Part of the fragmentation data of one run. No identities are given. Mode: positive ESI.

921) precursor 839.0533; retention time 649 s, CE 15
{"mass_to_charge": [110.0703,120.0827,129.1023,155.0857,159.0932,366.7086,402.7563,467.2305,630.7280,636.6322,683.6984,687.3671,689.5408,701.3964,703.3539,748.1563,748.7530,751.8698,754.6257,759.2819,768.4907,771.1387,777.5418,777.9022,787.8841,794.9548,800.6223,803.2289,807.6179,812.7535,814.5172,817.3634,819.2911,820.4083,823.5881,832.8656], "intensity": [560,999,812,515,501,480,447,480,430,699,443,472,493,400,514,489,384,489,531,476,421,464,388,443,645,464,371,535,544,485,400,726,493,586,451,409]}

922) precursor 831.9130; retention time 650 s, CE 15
{"mass_to_charge": [110.0719,126.0230,129.1038,132.0809,159.0895,171.1161,195.1142,287.1380,297.1205,319.2367,322.1823,337.2538,462.2711,560.2675,660.3765,661.3433,683.4042,706.7431,718.3938,720.5917,728.5337,734.3857,745.2367,762.9891,772.2030,778.1298,787.4303,795.4039,797.6790,805.9677,806.4016,806.5092,809.2041,814.1799,816.4064,822.7883], "intensity": [500,452,368,368,450,435,518,641,394,452,368,373,436,792,421,594,400,510,400,579,394,400,536,500,400,389,409,783,925,421,552,379,520,999,409,405]}

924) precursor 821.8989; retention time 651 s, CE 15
{"mass_to_charge": [129.1022,159.0929,162.1954,203.1752,206.1000,226.0812,314.0789,337.2547,374.2047,385.2239,394.9146,430.1042,454.3107,480.0419,554.2413,563.3229,585.2701,628.2053,630.7854,642.8265,643.6452,652.7194,657.3058,669.3469,694.7175,722.3818,724.9635,740.1993,776.0825,799.1705,800.9421,801.7603,802.8029,803.3016,806.3708,814.5642], "intensity": [79,64,54,524,60,57,77,54,999,76,59,57,54,59,102,53,69,77,126,67,71,102,58,59,59,77,116,58,59,65,65,128,55,194,63,85]}

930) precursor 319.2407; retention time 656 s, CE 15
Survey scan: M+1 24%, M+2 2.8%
{"mass_to_charge": [105.0701,145.1021,153.0668,155.0859,157.0999,165.0699,166.0755,167.0851,169.0991,170.1022,173.1352,178.0784,179.0849,180.0898,181.1002,183.1181,193.1001,193.1057,194.1084,195.1111,195.1188,207.1147,209.1316,210.1348,223.1480,224.1523,225.1659,235.1479,237.1618,247.1446,249.1651,251.1786,263.1766,264.1837,277.1955,319.2418], "intensity": [45,47,52,94,55,112,57,155,58,40,43,40,521,94,192,44,94,38,350,40,142,105,999,148,54,47,68,51,58,42,51,43,85,44,52,905]}

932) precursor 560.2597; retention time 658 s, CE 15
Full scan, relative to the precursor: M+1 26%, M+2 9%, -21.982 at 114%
{"mass_to_charge": [111.8944,119.8992,126.1157,146.8876,163.1948,287.2325,542.2441,542.2547,543.2471,560.2603], "intensity": [6,11,6,9,6,10,22,21,7,999]}

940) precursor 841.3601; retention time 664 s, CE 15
{"mass_to_charge": [110.0721,120.0810,129.0650,129.1020,130.0675,136.0775,186.1237,187.1440,431.2727,432.2835,568.3187,682.4654,687.6025,712.7927,742.8631,746.8588,751.3896,773.5366,778.0665,781.2969,782.8369,790.8350,792.9453,798.3134,806.4016,808.8550,815.1450,815.5383,816.7052,824.2914,824.4125,827.3262,831.1156,833.6224,833.7874,837.0130], "intensity": [745,871,372,999,361,880,319,352,304,270,337,422,359,430,306,437,316,274,482,519,306,310,946,490,322,301,300,322,374,269,310,587,337,373,274,291]}

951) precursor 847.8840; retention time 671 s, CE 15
{"mass_to_charge": [110.0718,119.0493,120.0813,129.1020,130.0514,136.0769,159.0909,337.1486,459.2350,656.3643,667.9376,703.6030,721.9736,724.3943,747.3513,760.4049,768.8783,770.3954,774.5596,775.9440,777.8091,780.8758,794.0992,795.0575,797.5126,805.8929,806.0925,807.4367,815.5017,820.5705,823.9329,832.6022,835.3161,840.0201,842.9071,843.7206], "intensity": [731,411,999,881,313,575,262,290,264,274,348,276,280,369,276,286,301,534,266,272,266,266,311,289,311,439,626,271,311,272,459,286,268,286,538,326]}

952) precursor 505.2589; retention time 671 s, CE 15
{"mass_to_charge": [103.0555,105.0701,121.1009,125.0018,126.9840,131.0845,144.0112,145.1028,155.0853,162.0201,220.0651,230.0668,231.0436,239.1806,263.1636,265.0620,291.1816,313.0047,319.2978,335.1892,335.3286,343.2099,347.1759,348.1260,375.2179,443.3171,445.2446,447.2027,448.6856,467.2658,487.2522,487.3111,488.2480,488.2817,490.2227,505.2614], "intensity": [60,82,119,75,75,119,70,82,74,67,63,58,91,82,62,56,66,64,66,66,60,64,60,72,56,68,66,74,72,56,70,128,75,79,59,999]}

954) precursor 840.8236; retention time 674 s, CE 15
{"mass_to_charge": [110.0718,120.0801,129.1021,132.0819,136.0757,153.1015,159.0893,431.2754,432.2783,433.2806,434.2253,449.2622,471.5580,622.7711,688.7498,689.4601,703.8708,707.8767,741.4209,754.4026,754.6012,756.2486,759.0013,768.0222,777.0875,777.2768,777.4233,786.6882,795.5993,804.4031,808.9994,809.4369,814.6461,824.4866,836.9117,838.9973], "intensity": [101,95,166,67,208,52,61,999,475,120,50,54,44,51,49,53,51,46,46,48,48,80,46,51,50,85,69,58,48,55,44,80,46,162,49,45]}

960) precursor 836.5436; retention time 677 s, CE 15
{"mass_to_charge": [110.0714,120.0783,120.0819,129.1008,136.0774,183.1141,197.1293,213.0889,215.1376,279.1472,297.3075,346.1785,471.6626,594.5942,616.1049,653.6799,685.9905,741.8061,748.4354,755.8729,761.5511,762.1965,775.5181,787.7957,789.9211,797.3777,809.3870,812.8554,814.4280,815.2682,816.3064,820.9180,821.1683,824.4095,826.3278,832.8985], "intensity": [275,117,252,120,106,108,115,104,104,129,999,107,104,109,108,214,105,115,116,152,126,109,149,107,112,111,120,172,151,196,127,145,297,126,105,103]}

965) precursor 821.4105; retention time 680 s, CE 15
{"mass_to_charge": [110.0718,129.1023,130.0656,136.0773,199.1817,243.1378,284.1232,497.5265,542.0139,634.6996,636.3593,653.7358,668.8350,702.7655,707.9635,717.7144,723.7084,724.7836,742.2769,757.3925,759.3774,762.3534,763.8085,767.9035,773.2064,776.7372,785.6699,791.4069,793.6368,812.6886,814.2471,817.0787,817.6011,818.9365,819.2263,819.4196], "intensity": [549,999,430,324,356,546,686,401,343,343,325,500,352,401,947,474,361,541,343,379,762,361,438,420,681,325,559,434,456,564,352,636,465,753,451,451]}

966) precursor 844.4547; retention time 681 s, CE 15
{"mass_to_charge": [120.0813,129.1048,136.0755,429.2529,492.5221,577.2766,652.2798,696.3243,696.5022,702.0157,714.9797,717.0101,719.6663,750.7819,751.0030,776.4123,783.0674,791.6287,797.9958,802.1898,814.3970,814.9509,815.2048,815.5809,816.4061,817.2369,818.0095,826.7046,828.7601,829.0615,831.1276,831.3990,834.4999,836.4098,840.7818,842.8569], "intensity": [999,333,449,269,308,311,336,289,360,889,432,424,294,374,286,267,239,402,297,267,473,245,264,322,283,272,248,286,360,267,328,289,344,242,518,702]}

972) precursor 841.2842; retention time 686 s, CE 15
{"mass_to_charge": [110.0717,120.0817,129.1020,136.0759,544.2655,564.2779,617.6141,656.2043,684.8740,689.6835,718.8051,719.1386,729.4641,739.9919,743.0892,747.1569,747.1746,748.7647,770.7411,780.2219,783.3654,792.5432,795.9014,803.6456,804.0762,804.9536,805.6448,809.2469,814.2744,819.2118,824.4158,825.1971,825.9396,831.4791,831.9470,834.0453], "intensity": [999,749,905,868,357,375,413,392,617,637,409,392,426,573,749,805,596,409,848,396,624,409,667,461,831,504,564,452,534,465,366,530,413,655,435,710]}

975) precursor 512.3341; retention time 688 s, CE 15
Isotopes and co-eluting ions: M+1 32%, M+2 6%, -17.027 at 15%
{"mass_to_charge": [145.1011,147.1162,171.1151,184.0742,184.0900,185.1320,211.1483,411.2436,446.2686,468.2997,470.3168,476.3139,477.3176,482.2814,482.2950,483.2909,494.3236,495.3160,495.3275,512.3345], "intensity": [7,5,10,26,12,5,5,6,10,6,10,18,9,8,12,14,55,7,14,999]}

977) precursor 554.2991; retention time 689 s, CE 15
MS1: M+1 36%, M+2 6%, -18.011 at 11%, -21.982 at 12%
{"mass_to_charge": [155.0117,184.0726,184.0877,313.2724,313.2789,317.0709,332.1678,339.7338,386.7143,439.3246,440.3149,451.2237,451.2348,457.2709,463.2060,463.2170,466.2170,467.2292,468.2401,469.2374,475.3338,475.3469,479.2187,479.2476,480.2626,481.2653,497.2273,501.2169,516.1906,517.1913,517.2065,518.1979,518.2190,519.1950,540.3308,554.3036], "intensity": [282,185,136,210,90,174,175,106,108,134,118,135,186,255,90,103,104,745,105,99,652,250,140,95,322,202,112,118,101,149,189,999,136,118,137,240]}

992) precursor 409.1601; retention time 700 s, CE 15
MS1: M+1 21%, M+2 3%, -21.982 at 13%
{"mass_to_charge": [101.3842,146.1250,216.6046,259.6636,289.1064,409.1602], "intensity": [17,9,11,14,10,999]}

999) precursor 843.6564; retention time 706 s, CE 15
{"mass_to_charge": [120.0809,129.1013,130.0469,184.0716,185.1661,215.1030,217.1377,261.1569,275.1771,306.1424,348.1964,495.2413,496.4288,603.0096,611.3351,612.3026,656.0439,660.4664,669.6742,672.3689,695.5168,698.3224,716.3733,743.4101,761.6540,785.4536,786.4678,795.2222,806.6296,810.9814,818.3456,826.1213,826.4730,831.9427,838.1055,840.4422], "intensity": [646,590,202,275,219,196,424,196,210,222,196,276,285,246,216,225,243,282,228,202,320,213,199,222,347,559,306,338,225,373,999,213,252,205,252,270]}

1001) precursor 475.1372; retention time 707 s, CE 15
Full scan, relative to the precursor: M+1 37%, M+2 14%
{"mass_to_charge": [119.0836,123.0454,126.0279,131.0884,133.0996,137.0002,143.0878,145.0990,147.1154,155.0111,157.1001,159.1145,160.1190,166.0906,173.1349,175.0048,175.1476,185.0786,188.1167,193.0162,195.1169,196.0965,197.1346,202.1176,203.0574,213.1638,217.1553,286.1939,299.1371,321.2914,331.2237,339.1358,339.2903,360.8710,450.2070,475.1389], "intensity": [22,22,21,26,21,64,26,25,22,35,35,19,37,24,43,28,23,19,23,21,24,21,19,24,23,22,22,20,23,43,31,32,23,40,21,999]}

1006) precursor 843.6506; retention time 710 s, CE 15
{"mass_to_charge": [110.0734,120.0816,172.1151,173.1237,198.1829,217.1385,227.1136,301.1285,313.1797,376.0781,464.7305,542.2673,657.6415,661.4725,661.4861,666.5980,739.7604,740.4017,752.1278,762.4202,779.3998,785.4525,787.5471,795.8903,796.3978,808.6915,813.5615,827.1640,830.2980,831.4423,832.7568,837.2645,837.3782,839.5374,840.0460,843.6463], "intensity": [153,112,234,135,999,119,104,84,103,101,82,115,90,157,90,84,90,118,90,101,103,125,98,84,89,171,187,136,110,115,115,140,104,121,84,150]}

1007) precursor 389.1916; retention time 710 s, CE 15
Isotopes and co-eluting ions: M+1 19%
{"mass_to_charge": [105.0706,110.0711,126.0532,145.0999,156.0813,179.0330,191.1186,192.8898,209.1274,218.1309,275.1778,292.2018,293.1870,302.1816,302.1893,337.0204,376.2580], "intensity": [30,115,52,32,31,34,41,320,52,34,36,134,91,82,79,167,999]}

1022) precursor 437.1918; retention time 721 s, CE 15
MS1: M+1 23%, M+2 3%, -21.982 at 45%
{"mass_to_charge": [303.1196,437.1920], "intensity": [11,999]}

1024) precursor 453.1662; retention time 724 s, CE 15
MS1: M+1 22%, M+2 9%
{"mass_to_charge": [105.0689,105.0743,107.0857,117.0705,119.0861,121.0999,123.1174,125.0009,131.0833,143.0847,147.1159,158.1042,160.1212,161.0929,161.1341,173.1340,176.1544,177.1640,187.1151,187.1471,191.1407,203.1435,214.1638,231.1317,239.1835,246.0566,252.1831,290.7403,296.1092,309.2392,324.3256,325.1658,356.1865,360.2858,364.0108,453.1652], "intensity": [631,187,370,256,189,224,334,248,256,244,290,203,169,183,192,344,236,208,299,266,291,244,185,220,256,212,208,173,201,213,181,193,189,177,208,999]}

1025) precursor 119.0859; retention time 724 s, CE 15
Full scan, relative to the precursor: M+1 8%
{"mass_to_charge": [119.0621], "intensity": [999]}

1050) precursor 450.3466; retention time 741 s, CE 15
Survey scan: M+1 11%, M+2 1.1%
{"mass_to_charge": [107.0859,237.2220,280.2636,311.2572,312.2600,312.2674], "intensity": [31,31,195,999,130,37]}

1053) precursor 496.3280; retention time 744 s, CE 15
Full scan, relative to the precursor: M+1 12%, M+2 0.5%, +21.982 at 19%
{"mass_to_charge": [104.1076,105.1109,125.0005,166.0629,184.0736,185.0769,186.0780,312.2610,477.3154,478.3220,496.3280], "intensity": [243,61,183,46,999,286,82,37,76,38,80]}

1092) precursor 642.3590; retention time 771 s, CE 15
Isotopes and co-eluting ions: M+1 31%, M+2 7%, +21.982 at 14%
{"mass_to_charge": [122.0588,152.0726,170.0829,188.0882,188.0942,220.0361,227.2014,276.0626,319.2738,339.2888,340.0066,340.2863,341.2864,540.3007,540.3212,541.3123,558.3155,558.3301,559.3182,570.3260,571.3219,606.3315,608.4894], "intensity": [79,32,30,106,96,105,46,62,42,999,31,60,31,185,43,37,271,92,187,35,33,41,37]}

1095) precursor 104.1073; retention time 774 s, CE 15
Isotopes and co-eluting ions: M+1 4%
{"mass_to_charge": [104.1079], "intensity": [999]}

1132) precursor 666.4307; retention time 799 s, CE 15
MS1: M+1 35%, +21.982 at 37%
{"mass_to_charge": [120.9656,184.0736,206.0193,228.0829,246.0928,272.0302,290.0390,308.0550,326.0601,341.3039,342.3083,443.2514,444.2537,461.2621,462.2652,463.2644,504.3016,546.3121,630.3346,631.3335,631.3515,632.3389,648.3427,666.4316], "intensity": [40,288,37,136,46,31,186,36,50,292,67,240,66,999,230,33,112,86,419,97,31,30,58,72]}

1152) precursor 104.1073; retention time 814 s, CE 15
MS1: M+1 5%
{"mass_to_charge": [104.1073], "intensity": [999]}

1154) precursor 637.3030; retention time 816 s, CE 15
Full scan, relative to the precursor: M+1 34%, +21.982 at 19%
{"mass_to_charge": [141.0702,147.1172,239.0463,337.0229,338.0259,393.0847,469.1156,525.1783,526.1817,581.2405,582.2441,583.2461,637.3030], "intensity": [34,74,43,476,49,203,132,507,133,999,306,43,317]}

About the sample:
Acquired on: Waters SYNAPT G2-S
